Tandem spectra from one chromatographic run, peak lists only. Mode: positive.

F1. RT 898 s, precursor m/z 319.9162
198.8943|287 / 213.8900|338 / 236.8328|354 / 253.8831|442 / 254.8462|342 / 267.8957|713 / 272.8538|792 / 278.8909|414 / 295.8881|999 / 296.9009|852

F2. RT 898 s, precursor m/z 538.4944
335.1694|155 / 399.8079|122 / 433.9415|126 / 454.9294|126 / 501.1400|152 / 510.0014|999 / 510.2608|200 / 515.1423|133 / 519.0069|736 / 525.3026|141

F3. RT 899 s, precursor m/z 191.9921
90.9033|427 / 130.9630|441 / 132.9589|999 / 149.9626|399 / 150.9426|291 / 150.9683|554 / 159.9690|746 / 167.9724|535 / 171.9882|385 / 191.9907|319

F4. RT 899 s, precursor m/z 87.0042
77.9998|57 / 82.9950|11 / 83.9922|10 / 84.9596|53 / 84.9919|8 / 87.0046|999

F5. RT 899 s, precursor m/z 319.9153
180.8891|465 / 197.8943|211 / 240.9059|171 / 255.8840|159 / 267.8961|999 / 272.8540|509 / 278.8925|196 / 290.9171|418 / 295.8929|554 / 296.8978|728

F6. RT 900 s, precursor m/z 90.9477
87.0045|999 / 90.9484|159

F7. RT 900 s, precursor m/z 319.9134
198.8990|378 / 249.8874|198 / 267.8965|999 / 272.8546|611 / 277.8773|270 / 278.8909|314 / 290.9134|289 / 294.9026|208 / 295.8881|400 / 296.8977|809

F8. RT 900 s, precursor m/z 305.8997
98.9787|312 / 178.8956|380 / 179.8788|302 / 253.8778|380 / 254.8853|419 / 264.8742|361 / 275.2576|273 / 281.9107|292 / 282.8846|999 / 283.8845|375

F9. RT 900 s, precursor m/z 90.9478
77.9998|70 / 81.9363|43 / 87.0042|999 / 90.9475|230

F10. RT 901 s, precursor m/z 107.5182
78.0005|98 / 86.0068|353 / 87.0046|999 / 90.9478|329 / 95.0123|286 / 96.0097|679 / 97.9520|50 / 99.9480|378 / 100.9420|51 / 105.0146|59

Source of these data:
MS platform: maXis
Run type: blank
Study: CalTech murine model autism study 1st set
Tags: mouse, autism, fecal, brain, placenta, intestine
